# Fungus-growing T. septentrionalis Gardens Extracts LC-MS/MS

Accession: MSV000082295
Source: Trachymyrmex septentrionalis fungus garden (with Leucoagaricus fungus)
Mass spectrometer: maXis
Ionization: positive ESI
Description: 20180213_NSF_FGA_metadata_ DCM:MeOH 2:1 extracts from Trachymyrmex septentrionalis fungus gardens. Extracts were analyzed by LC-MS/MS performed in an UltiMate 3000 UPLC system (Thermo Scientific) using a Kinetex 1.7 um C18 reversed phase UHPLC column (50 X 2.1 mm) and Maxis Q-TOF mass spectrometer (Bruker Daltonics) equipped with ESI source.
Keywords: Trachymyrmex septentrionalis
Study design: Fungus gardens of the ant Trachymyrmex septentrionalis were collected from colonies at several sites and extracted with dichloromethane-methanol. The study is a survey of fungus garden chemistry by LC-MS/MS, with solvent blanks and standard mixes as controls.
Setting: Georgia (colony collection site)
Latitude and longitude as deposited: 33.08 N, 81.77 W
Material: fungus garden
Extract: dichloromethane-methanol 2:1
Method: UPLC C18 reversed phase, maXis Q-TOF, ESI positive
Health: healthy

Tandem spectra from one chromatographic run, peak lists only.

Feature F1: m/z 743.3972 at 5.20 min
743.397 (999)  209.121 (262)  741.438 (223)  173.094 (120)  542.242 (116)  126.033 (113)  231.023 (113)  261.061 (111)  241.029 (108)  133.064 (104)
259.047 (104)  303.070 (103)  114.966 (102)  121.067 (101)  140.002 (99)  599.459 (97)  178.116 (96)  329.032 (96)

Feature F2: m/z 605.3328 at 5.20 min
135.079 (999)  209.119 (789)  136.085 (406)  173.095 (403)  133.084 (280)  210.117 (204)  175.112 (197)  177.122 (194)  429.068 (182)  233.021 (171)
115.073 (156)  166.138 (156)  325.052 (147)  373.296 (145)  181.118 (140)  306.996 (139)  457.012 (139)  205.797 (135)

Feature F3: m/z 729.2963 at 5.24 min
729.291 (999)  367.135 (313)  281.095 (260)  385.142 (223)  539.208 (190)  453.177 (175)  643.264 (169)  195.062 (148)  454.174 (128)  471.187 (128)
368.134 (122)  557.229 (121)  472.175 (120)  625.050 (113)  374.168 (104)  625.245 (91)  540.216 (89)  115.066 (86)

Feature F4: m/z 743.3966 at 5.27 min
743.393 (999)  209.120 (135)  380.680 (40)  175.081 (36)  659.059 (36)  741.393 (35)  251.030 (34)  253.225 (34)  195.030 (34)  115.076 (34)
519.092 (33)  207.025 (33)  623.053 (32)  162.137 (31)  427.033 (31)  303.062 (30)  354.215 (30)  623.105 (30)

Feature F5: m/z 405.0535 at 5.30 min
405.054 (999)  330.012 (376)  328.019 (341)  329.019 (197)  185.044 (192)  219.005 (164)  186.049 (163)  220.021 (95)  295.031 (94)  278.067 (85)
147.004 (82)  252.974 (81)  135.078 (80)  227.083 (75)  108.081 (73)  155.068 (65)  221.003 (64)  161.136 (62)

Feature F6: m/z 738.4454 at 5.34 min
209.116 (999)  173.094 (414)  115.077 (366)  135.082 (295)  323.183 (180)  703.400 (137)  339.179 (125)  171.107 (112)  210.123 (106)  149.079 (100)
197.021 (100)  387.049 (98)  303.037 (98)  379.281 (93)  275.013 (91)  191.109 (87)  136.084 (86)  591.033 (85)

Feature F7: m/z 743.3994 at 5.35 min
743.405 (999)  741.380 (58)  135.079 (42)  209.117 (37)  741.456 (33)  639.031 (28)  280.209 (26)  645.145 (26)  292.996 (25)  622.018 (25)
199.076 (24)  133.022 (24)  275.003 (24)  231.158 (23)  239.147 (23)  322.280 (23)  345.243 (23)  703.104 (22)

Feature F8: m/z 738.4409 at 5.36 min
209.114 (999)  173.095 (289)  105.073 (273)  699.065 (234)  143.083 (221)  599.516 (218)  380.172 (210)  329.092 (187)  287.125 (181)  117.089 (179)
245.161 (179)  622.998 (179)  265.143 (176)  484.033 (172)  115.079 (161)  98.067 (159)  213.016 (159)  172.105 (157)

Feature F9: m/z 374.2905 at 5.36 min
167.070 (999)  254.240 (957)  117.075 (915)  203.095 (915)  354.353 (872)  183.109 (805)  216.187 (779)  112.053 (771)  182.079 (745)  145.008 (737)
174.117 (737)  118.053 (720)  219.087 (720)  277.174 (720)  198.995 (694)  111.117 (686)  153.054 (686)  158.075 (686)

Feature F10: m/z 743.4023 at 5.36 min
743.396 (999)  648.129 (119)  209.118 (95)  705.052 (91)  133.052 (90)  179.105 (84)  644.071 (83)  667.995 (82)  135.134 (81)  584.311 (81)
367.199 (80)  111.112 (79)  741.414 (77)  133.972 (76)  417.105 (76)  599.500 (74)  227.106 (73)  133.091 (73)

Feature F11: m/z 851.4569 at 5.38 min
209.116 (999)  135.079 (235)  173.096 (127)  210.121 (124)  325.200 (102)  174.098 (77)  221.122 (75)  307.186 (72)  567.291 (59)  191.104 (57)
119.035 (51)  337.255 (45)  207.095 (43)  399.218 (43)  161.095 (42)  145.103 (41)  139.078 (38)  111.087 (37)

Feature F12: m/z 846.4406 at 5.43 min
119.086 (999)  415.214 (781)  135.081 (318)  281.142 (235)  129.055 (232)  437.194 (204)  438.200 (142)  209.122 (136)  416.213 (113)  199.119 (82)
140.998 (78)  237.116 (76)  719.135 (76)  489.566 (73)  135.132 (71)  424.921 (70)  242.115 (65)  644.319 (63)

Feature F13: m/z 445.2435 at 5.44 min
155.071 (999)  173.083 (513)  217.101 (324)  129.055 (268)  174.086 (236)  182.094 (217)  177.095 (204)  109.009 (200)  190.075 (185)  191.053 (185)
135.083 (170)  429.350 (170)  197.018 (156)  321.004 (155)  244.141 (153)  394.214 (153)  381.731 (145)  141.094 (143)

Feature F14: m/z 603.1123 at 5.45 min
603.113 (999)  170.104 (215)  157.103 (210)  309.043 (202)  310.048 (180)  293.068 (179)  240.175 (175)  241.182 (158)  336.091 (155)  303.113 (140)
461.104 (139)  278.070 (125)  279.079 (120)  317.667 (114)  109.102 (113)  352.088 (111)  185.040 (108)  140.112 (102)

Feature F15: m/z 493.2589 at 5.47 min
135.081 (999)  184.071 (127)  133.027 (124)  107.049 (102)  209.121 (99)  136.083 (98)  147.083 (91)  191.107 (88)  325.178 (83)  131.033 (79)
107.072 (76)  165.127 (72)  97.042 (71)  269.192 (70)  151.037 (69)  210.117 (67)  111.082 (67)  335.980 (65)

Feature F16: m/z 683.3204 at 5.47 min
683.321 (999)  680.456 (122)  135.082 (112)  681.452 (63)  679.464 (55)  351.181 (36)  209.123 (36)  556.062 (34)  663.454 (34)  641.032 (30)
516.071 (29)  140.017 (29)  561.024 (28)  681.350 (28)  281.115 (27)  338.195 (27)  496.258 (26)  625.072 (25)

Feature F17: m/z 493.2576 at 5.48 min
135.079 (999)  209.124 (299)  107.048 (238)  295.157 (181)  292.197 (178)  220.178 (172)  151.072 (165)  136.082 (163)  121.026 (151)  177.120 (151)
196.015 (148)  317.043 (148)  176.101 (140)  113.023 (139)  159.042 (134)  343.215 (124)  173.096 (122)  273.120 (122)

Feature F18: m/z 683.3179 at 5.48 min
683.315 (999)  680.457 (487)  679.460 (219)  681.465 (199)  209.122 (119)  337.228 (111)  171.004 (80)  135.081 (57)  152.108 (57)  193.070 (53)
681.310 (53)  299.060 (51)  367.259 (51)  234.981 (48)  553.323 (47)  623.067 (47)  184.076 (47)  594.038 (47)

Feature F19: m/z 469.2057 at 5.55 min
469.206 (999)  175.114 (136)  299.186 (136)  118.049 (131)  375.038 (125)  245.028 (118)  218.087 (107)  115.073 (104)  128.995 (103)  227.085 (103)
95.088 (101)  346.151 (100)  142.049 (98)  216.950 (98)  467.256 (98)  349.024 (95)  366.283 (95)  387.014 (94)

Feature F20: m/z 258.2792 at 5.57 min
258.281 (999)  240.265 (272)  187.146 (96)  109.106 (87)  213.240 (85)  243.155 (69)  95.084 (68)  205.068 (60)  223.062 (58)  144.077 (57)
256.260 (55)  129.073 (52)  139.108 (50)  228.150 (49)  150.042 (48)  155.073 (48)  166.981 (48)  167.058 (48)

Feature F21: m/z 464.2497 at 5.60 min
115.075 (999)  173.080 (516)  179.146 (187)  228.113 (180)  294.277 (158)  312.948 (155)  401.284 (155)  355.029 (142)  161.058 (137)  297.192 (137)
401.216 (132)  171.073 (129)  462.307 (129)  252.169 (124)  258.279 (123)  318.059 (123)  134.064 (120)  409.273 (118)

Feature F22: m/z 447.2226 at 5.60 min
173.078 (999)  115.075 (660)  284.033 (354)  99.085 (334)  393.317 (293)  135.080 (268)  119.087 (201)  245.145 (190)  302.223 (185)  411.994 (185)
193.053 (181)  171.020 (171)  109.024 (170)  348.003 (170)  145.086 (160)  255.206 (157)  177.161 (155)  175.079 (153)

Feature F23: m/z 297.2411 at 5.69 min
281.055 (999)  265.019 (587)  283.029 (573)  282.278 (489)  267.009 (401)  282.050 (364)  107.051 (332)  228.035 (186)  284.024 (179)  97.063 (172)
109.067 (167)  182.118 (155)  109.103 (134)  138.097 (130)  217.163 (130)  283.273 (130)  152.014 (127)  121.102 (122)

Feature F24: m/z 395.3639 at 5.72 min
197.200 (999)  395.362 (946)  379.313 (865)  377.350 (485)  198.200 (478)  378.362 (304)  181.158 (178)  199.191 (164)  109.098 (146)  141.075 (120)
143.039 (120)  355.168 (120)  180.179 (119)  118.067 (116)  252.195 (106)  95.088 (105)  320.209 (102)  279.226 (99)

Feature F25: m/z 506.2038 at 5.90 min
131.033 (999)  173.097 (427)  265.108 (387)  221.111 (335)  319.184 (189)  137.060 (181)  405.142 (181)  132.042 (171)  177.040 (159)  476.254 (154)
153.106 (149)  123.953 (135)  166.063 (130)  310.977 (125)  145.066 (120)  256.120 (119)  291.033 (113)  305.164 (111)

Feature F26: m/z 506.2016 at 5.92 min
131.033 (999)  269.211 (343)  440.181 (215)  134.049 (202)  269.964 (200)  306.102 (196)  131.063 (185)  209.132 (185)  504.352 (183)  503.303 (173)
202.110 (172)  168.073 (166)  250.157 (166)  139.111 (162)  196.012 (160)  173.096 (158)  201.130 (155)  311.121 (155)

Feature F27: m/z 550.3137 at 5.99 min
116.071 (999)  337.275 (479)  338.277 (133)  378.302 (117)  379.303 (64)  97.065 (30)  339.279 (28)  134.081 (26)  540.792 (25)  117.073 (22)
319.269 (21)  520.246 (19)  339.248 (19)  107.081 (18)  387.212 (18)  177.162 (17)  264.238 (17)  291.214 (17)

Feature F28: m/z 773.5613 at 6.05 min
175.130 (999)  117.091 (744)  233.173 (332)  115.074 (320)  673.082 (179)  109.046 (174)  771.389 (168)  549.012 (162)  163.092 (159)  321.056 (159)
227.144 (158)  771.434 (152)  267.033 (149)  125.001 (142)  313.026 (140)  370.109 (140)  203.029 (136)  321.160 (133)

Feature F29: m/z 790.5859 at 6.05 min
117.092 (999)  175.134 (672)  233.173 (343)  790.582 (235)  251.180 (177)  291.230 (171)  157.122 (157)  281.118 (148)  174.102 (147)  478.730 (146)
729.321 (143)  214.036 (141)  119.096 (136)  115.074 (133)  669.334 (132)  196.120 (129)  123.120 (124)  171.110 (119)

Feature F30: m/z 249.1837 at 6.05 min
193.122 (999)  194.125 (189)  249.184 (174)  206.156 (82)  198.132 (81)  137.061 (69)  232.072 (66)  196.059 (65)  177.073 (64)  135.950 (63)
173.128 (63)  193.088 (62)  147.119 (59)  203.176 (57)  153.089 (55)  216.092 (55)  239.139 (53)  205.060 (41)

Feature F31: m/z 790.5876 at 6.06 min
117.091 (999)  175.132 (851)  233.177 (538)  115.076 (434)  773.563 (293)  209.116 (281)  179.098 (275)  729.288 (268)  184.074 (266)  720.979 (236)
287.149 (227)  609.304 (223)  271.176 (218)  342.251 (213)  609.249 (204)  173.119 (202)  231.002 (202)  309.266 (195)

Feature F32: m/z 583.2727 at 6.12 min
583.275 (999)  373.313 (158)  558.007 (140)  537.272 (82)  115.075 (75)  293.205 (70)  313.222 (68)  309.131 (65)  581.328 (65)  101.014 (63)
335.070 (60)  109.103 (57)  235.168 (55)  328.290 (54)  333.024 (53)  102.988 (52)  351.085 (52)  493.982 (52)

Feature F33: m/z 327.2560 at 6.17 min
153.126 (999)  105.067 (929)  171.009 (898)  121.013 (854)  107.087 (816)  163.148 (721)  109.102 (708)  208.184 (702)  137.028 (664)  327.255 (658)
161.096 (626)  173.013 (619)  118.073 (607)  147.081 (563)  131.087 (557)  120.086 (544)  95.084 (538)  147.115 (531)

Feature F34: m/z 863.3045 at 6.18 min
622.030 (999)  242.282 (596)  623.027 (119)  243.294 (65)  209.117 (50)  111.097 (33)  171.069 (29)  563.240 (29)  421.209 (28)  113.966 (27)
145.098 (26)  171.012 (26)  299.031 (25)  540.015 (25)  805.078 (24)  184.073 (23)  387.249 (23)  337.066 (22)

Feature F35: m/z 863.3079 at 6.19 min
622.030 (999)  242.284 (455)  623.036 (127)  243.289 (59)  673.053 (25)  283.132 (21)  624.036 (20)  761.185 (19)  849.142 (19)  281.191 (19)
628.547 (19)  622.312 (18)  444.243 (18)  594.270 (18)  241.240 (17)  197.018 (17)  420.177 (17)  173.127 (17)

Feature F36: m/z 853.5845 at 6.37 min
853.584 (999)  260.119 (31)  281.079 (25)  151.019 (25)  155.012 (24)  557.224 (24)  238.036 (23)  799.021 (23)  289.215 (23)  290.186 (23)
381.218 (23)  547.005 (22)  301.016 (21)  300.255 (21)  396.147 (21)  478.334 (20)  540.220 (20)  173.131 (20)

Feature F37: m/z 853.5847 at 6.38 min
853.584 (999)  209.116 (90)  851.568 (66)  109.104 (53)  667.097 (50)  522.404 (49)  753.061 (46)  259.156 (43)  581.274 (43)  566.401 (42)
544.031 (42)  156.142 (41)  191.104 (41)  195.023 (41)  373.237 (40)  415.043 (40)  626.419 (40)  219.002 (39)

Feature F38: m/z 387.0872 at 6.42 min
370.085 (999)  261.072 (400)  387.087 (364)  371.088 (302)  262.081 (265)  184.034 (147)  292.035 (113)  229.100 (110)  260.067 (107)  228.092 (107)
372.079 (83)  369.075 (48)  263.082 (48)  230.102 (45)  185.046 (42)  225.044 (37)  293.043 (37)  368.066 (33)

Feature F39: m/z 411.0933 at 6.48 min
411.097 (999)  225.044 (257)  225.075 (202)  227.037 (180)  207.064 (173)  209.032 (166)  301.062 (162)  207.030 (154)  145.100 (148)  159.119 (131)
121.104 (129)  210.038 (116)  302.047 (116)  223.072 (115)  179.079 (113)  208.025 (104)  226.050 (104)  409.230 (103)

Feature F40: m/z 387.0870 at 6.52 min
370.084 (999)  261.074 (879)  262.080 (426)  387.089 (411)  371.086 (332)  225.044 (322)  184.035 (296)  223.063 (224)  207.033 (219)  260.063 (210)
200.028 (205)  292.037 (157)  228.098 (154)  372.084 (151)  299.063 (140)  281.049 (134)  229.103 (115)  185.041 (106)

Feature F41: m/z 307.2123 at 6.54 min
121.013 (999)  171.012 (684)  153.003 (391)  137.008 (268)  136.997 (216)  139.006 (132)  155.019 (122)  185.114 (107)  305.149 (102)  305.304 (98)
242.205 (95)  109.104 (92)  260.200 (92)  122.013 (91)  305.257 (90)  189.078 (89)  149.027 (82)  122.993 (81)

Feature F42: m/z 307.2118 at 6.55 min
121.014 (999)  171.015 (442)  242.207 (432)  137.004 (371)  153.003 (348)  155.017 (285)  172.022 (220)  172.070 (187)  158.107 (160)  105.074 (151)
155.094 (147)  222.101 (131)  138.009 (124)  171.117 (120)  178.157 (120)  122.992 (117)  215.175 (110)  180.167 (108)

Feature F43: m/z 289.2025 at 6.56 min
121.014 (999)  137.008 (973)  171.017 (817)  153.005 (779)  241.194 (598)  157.099 (458)  155.022 (296)  123.012 (228)  156.999 (183)  154.000 (152)
242.205 (141)  109.101 (132)  142.074 (123)  121.101 (120)  205.104 (116)  119.001 (113)  172.016 (109)  177.077 (105)

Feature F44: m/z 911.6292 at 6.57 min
911.629 (999)  115.075 (33)  450.190 (26)  645.024 (26)  583.383 (24)  500.312 (23)  596.372 (22)  184.075 (21)  242.192 (20)  117.061 (19)
479.288 (19)  855.085 (19)  271.161 (19)  287.030 (19)  337.189 (19)  175.129 (18)  615.237 (18)  291.221 (18)

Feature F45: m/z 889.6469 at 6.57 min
117.090 (999)  175.134 (539)  233.174 (512)  500.304 (273)  175.164 (271)  213.145 (234)  413.252 (226)  440.163 (220)  433.190 (216)  118.095 (214)
152.076 (206)  869.006 (197)  159.143 (193)  505.326 (193)  270.240 (183)  711.197 (179)  392.119 (177)  499.308 (177)

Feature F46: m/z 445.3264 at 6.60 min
414.323 (999)  442.314 (791)  415.326 (637)  186.074 (506)  158.081 (464)  443.329 (416)  155.019 (272)  284.077 (232)  404.181 (227)  232.036 (208)
108.080 (193)  119.063 (179)  124.120 (179)  383.213 (175)  123.149 (171)  111.114 (163)  114.057 (163)  272.060 (162)

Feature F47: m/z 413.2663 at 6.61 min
413.263 (999)  411.254 (46)  249.050 (45)  177.128 (43)  184.127 (40)  179.105 (39)  197.078 (39)  350.279 (38)  167.104 (37)  163.146 (36)
153.089 (35)  207.061 (35)  303.200 (34)  145.115 (34)  105.057 (33)  227.147 (33)  114.090 (33)  121.063 (33)

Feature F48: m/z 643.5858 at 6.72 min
137.009 (999)  391.309 (740)  153.006 (620)  121.014 (535)  373.300 (422)  155.019 (344)  171.014 (342)  392.310 (167)  122.014 (131)  393.315 (118)
643.590 (111)  172.019 (102)  625.568 (82)  163.043 (67)  205.095 (66)  347.260 (65)  157.025 (65)  626.568 (65)

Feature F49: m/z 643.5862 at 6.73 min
171.015 (999)  137.008 (885)  391.301 (818)  373.298 (797)  153.003 (675)  121.012 (648)  392.305 (631)  643.587 (437)  122.013 (369)  155.020 (339)
374.304 (331)  627.585 (274)  139.004 (264)  625.574 (255)  641.395 (253)  177.117 (222)  170.119 (180)  166.984 (164)

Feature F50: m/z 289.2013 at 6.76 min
121.014 (999)  137.010 (856)  171.014 (822)  153.004 (788)  241.192 (570)  139.003 (320)  242.204 (220)  118.994 (212)  155.018 (193)  157.101 (161)
173.013 (161)  183.120 (138)  106.982 (128)  223.029 (120)  123.013 (116)  140.992 (116)  205.133 (115)  160.121 (110)

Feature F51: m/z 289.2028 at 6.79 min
171.012 (999)  121.015 (753)  137.008 (539)  153.003 (389)  155.018 (249)  241.194 (168)  173.132 (164)  104.988 (114)  172.015 (114)  122.012 (107)
154.007 (103)  157.003 (101)  139.005 (101)  138.008 (94)  173.013 (92)  118.997 (90)  157.102 (84)  242.195 (81)

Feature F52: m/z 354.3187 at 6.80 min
99.062 (999)  113.079 (865)  101.042 (581)  117.074 (434)  97.046 (242)  313.292 (225)  111.064 (185)  131.089 (177)  147.085 (174)  115.056 (157)
331.302 (141)  245.235 (104)  100.066 (98)  129.074 (95)  103.056 (88)  295.287 (87)  132.088 (85)  314.294 (85)

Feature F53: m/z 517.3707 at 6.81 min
517.374 (999)  118.083 (63)  184.079 (50)  373.313 (48)  498.288 (46)  500.341 (46)  115.083 (44)  453.346 (44)  458.408 (42)  135.082 (42)
515.270 (39)  218.160 (38)  111.051 (37)  145.062 (35)  199.092 (35)  211.139 (35)  403.245 (35)  469.333 (35)

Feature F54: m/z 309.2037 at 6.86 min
121.012 (999)  155.021 (842)  137.009 (746)  153.003 (668)  171.014 (435)  105.032 (240)  205.110 (187)  239.113 (171)  167.995 (131)  143.102 (126)
148.121 (123)  289.201 (123)  223.119 (122)  157.039 (121)  138.009 (120)  156.020 (116)  255.146 (113)  307.309 (110)

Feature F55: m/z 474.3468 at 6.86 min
157.123 (999)  457.299 (785)  115.074 (730)  100.855 (675)  105.069 (600)  119.088 (595)  117.089 (589)  153.082 (569)  153.023 (560)  305.165 (534)
474.341 (525)  455.340 (515)  136.079 (495)  271.167 (495)  471.286 (495)  145.104 (490)  224.120 (485)  375.144 (470)

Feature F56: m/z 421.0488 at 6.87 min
404.046 (999)  421.048 (551)  261.074 (430)  260.065 (376)  296.041 (326)  405.046 (265)  406.044 (240)  200.031 (235)  228.095 (220)  295.037 (198)
262.077 (198)  184.035 (139)  263.065 (88)  326.000 (88)  169.066 (82)  265.068 (79)  294.029 (64)  201.031 (62)

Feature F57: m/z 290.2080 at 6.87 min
121.013 (999)  153.004 (949)  137.009 (824)  171.015 (693)  155.021 (592)  138.010 (314)  118.998 (257)  122.014 (205)  172.016 (118)  242.108 (86)
135.043 (83)  151.112 (81)  123.120 (80)  122.990 (79)  156.027 (79)  154.999 (78)  104.986 (74)  150.945 (74)

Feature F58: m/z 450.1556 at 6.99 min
135.081 (999)  316.080 (156)  107.051 (136)  95.054 (131)  394.090 (126)  351.208 (87)  344.979 (87)  132.089 (86)  197.127 (84)  247.185 (82)
161.132 (80)  133.088 (76)  433.354 (76)  196.067 (73)  447.360 (71)  145.064 (70)  149.021 (70)  337.065 (69)

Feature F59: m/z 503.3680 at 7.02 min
501.338 (999)  117.093 (653)  299.134 (306)  319.114 (233)  303.239 (200)  375.173 (184)  108.083 (168)  431.233 (159)  158.110 (155)  175.139 (149)
111.087 (148)  243.173 (148)  309.167 (144)  347.243 (142)  205.111 (139)  174.056 (138)  171.014 (136)  338.232 (134)

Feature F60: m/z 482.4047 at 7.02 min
479.275 (999)  480.363 (784)  371.213 (500)  325.216 (409)  480.285 (404)  285.002 (242)  292.220 (242)  177.165 (237)  299.062 (234)  372.222 (225)
355.228 (213)  177.111 (202)  163.077 (189)  445.261 (173)  226.053 (170)  156.056 (165)  121.099 (162)  282.293 (162)

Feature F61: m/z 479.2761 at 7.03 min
479.277 (999)  371.222 (580)  325.216 (302)  353.213 (211)  292.228 (185)  372.217 (115)  229.083 (56)  223.067 (39)  169.004 (36)  310.227 (32)
299.066 (30)  168.075 (28)  326.215 (28)  354.213 (27)  199.967 (25)  225.044 (24)  220.184 (24)  356.073 (24)

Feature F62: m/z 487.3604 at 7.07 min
487.361 (999)  133.104 (147)  149.096 (69)  176.130 (40)  485.122 (39)  263.051 (38)  203.076 (29)  319.114 (26)  135.120 (26)  233.125 (26)
375.101 (25)  387.331 (24)  172.115 (24)  437.282 (24)  312.297 (23)  190.132 (23)  244.029 (23)  372.297 (23)

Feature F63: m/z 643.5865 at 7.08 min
171.015 (999)  121.014 (972)  153.006 (791)  391.308 (686)  137.009 (611)  373.292 (398)  155.020 (303)  172.015 (201)  122.013 (198)  138.008 (157)
392.303 (151)  154.009 (134)  625.570 (128)  643.595 (127)  375.296 (104)  305.245 (88)  156.017 (88)  173.020 (78)

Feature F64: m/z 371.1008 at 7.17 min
285.010 (999)  266.995 (915)  299.058 (390)  324.325 (329)  268.000 (300)  250.966 (251)  267.030 (222)  338.334 (213)  127.071 (211)  301.099 (202)
282.053 (187)  151.159 (180)  281.061 (178)  369.291 (178)  286.004 (164)  115.998 (162)  125.040 (158)  198.066 (156)

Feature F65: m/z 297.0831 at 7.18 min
256.262 (999)  257.266 (188)  248.989 (91)  266.017 (89)  102.089 (89)  281.049 (87)  265.019 (69)  172.170 (64)  207.033 (48)  284.033 (38)
213.965 (37)  265.113 (34)  105.068 (33)  155.081 (33)  177.156 (33)  209.012 (32)  213.080 (30)  257.984 (30)

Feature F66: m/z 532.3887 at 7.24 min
363.174 (999)  307.109 (384)  419.233 (248)  117.093 (191)  175.133 (125)  475.300 (113)  251.050 (94)  364.172 (91)  157.121 (58)  176.137 (49)
349.253 (45)  233.174 (43)  367.307 (40)  476.295 (39)  163.078 (34)  208.099 (32)  231.163 (32)  135.034 (31)

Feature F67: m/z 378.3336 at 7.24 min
378.336 (999)  159.122 (605)  157.104 (233)  329.239 (203)  333.257 (155)  187.119 (144)  363.328 (136)  163.061 (128)  365.293 (125)  239.020 (124)
181.096 (122)  297.256 (122)  168.088 (118)  145.045 (117)  113.015 (112)  358.277 (109)  145.110 (108)  252.188 (106)

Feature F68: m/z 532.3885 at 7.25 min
363.172 (999)  419.239 (380)  307.109 (348)  364.174 (306)  117.091 (251)  175.134 (200)  233.174 (102)  475.294 (81)  532.387 (58)  168.004 (47)
101.100 (46)  469.215 (43)  176.070 (42)  164.109 (41)  238.142 (40)  249.057 (40)  420.259 (40)  350.269 (39)

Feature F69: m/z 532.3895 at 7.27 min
363.173 (999)  117.091 (315)  307.108 (293)  175.132 (290)  419.234 (218)  251.046 (199)  475.300 (146)  115.078 (138)  364.176 (131)  420.234 (125)
99.080 (111)  107.089 (105)  277.210 (93)  97.064 (88)  233.175 (83)  176.135 (79)  157.123 (79)  279.228 (76)

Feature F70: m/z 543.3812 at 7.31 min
447.292 (999)  117.093 (912)  505.333 (679)  389.250 (608)  175.134 (317)  331.203 (251)  313.206 (233)  390.254 (231)  448.294 (231)  445.271 (220)
233.172 (208)  314.275 (181)  186.122 (175)  487.327 (159)  540.328 (157)  301.126 (155)  160.116 (154)  147.117 (150)

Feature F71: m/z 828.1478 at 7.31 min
497.277 (999)  828.149 (874)  481.297 (501)  498.283 (359)  482.302 (120)  353.265 (120)  273.129 (117)  229.102 (88)  441.210 (78)  354.270 (73)
499.281 (70)  825.450 (58)  307.260 (55)  311.297 (50)  184.065 (46)  622.031 (46)  826.005 (45)  177.131 (45)

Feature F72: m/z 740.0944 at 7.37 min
740.097 (999)  242.135 (238)  200.104 (72)  185.081 (64)  170.092 (59)  599.509 (42)  554.002 (35)  141.050 (28)  125.057 (28)  243.147 (20)
111.035 (20)  112.049 (19)  155.067 (18)  394.253 (15)  256.158 (12)  600.515 (11)  138.087 (11)  156.078 (10)

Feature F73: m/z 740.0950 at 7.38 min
740.095 (999)  242.135 (256)  599.502 (138)  170.091 (85)  600.504 (72)  200.100 (53)  554.006 (32)  112.048 (31)  601.513 (27)  554.042 (26)
737.456 (24)  736.448 (23)  306.297 (22)  168.099 (22)  111.041 (22)  483.284 (21)  233.121 (21)  105.072 (21)

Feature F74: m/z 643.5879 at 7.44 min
121.014 (999)  171.015 (972)  391.304 (954)  137.009 (759)  153.003 (552)  392.305 (335)  155.019 (321)  643.584 (313)  373.295 (242)  625.576 (139)
393.302 (138)  173.011 (103)  154.006 (98)  138.010 (97)  122.014 (91)  172.016 (87)  389.292 (78)  139.021 (75)
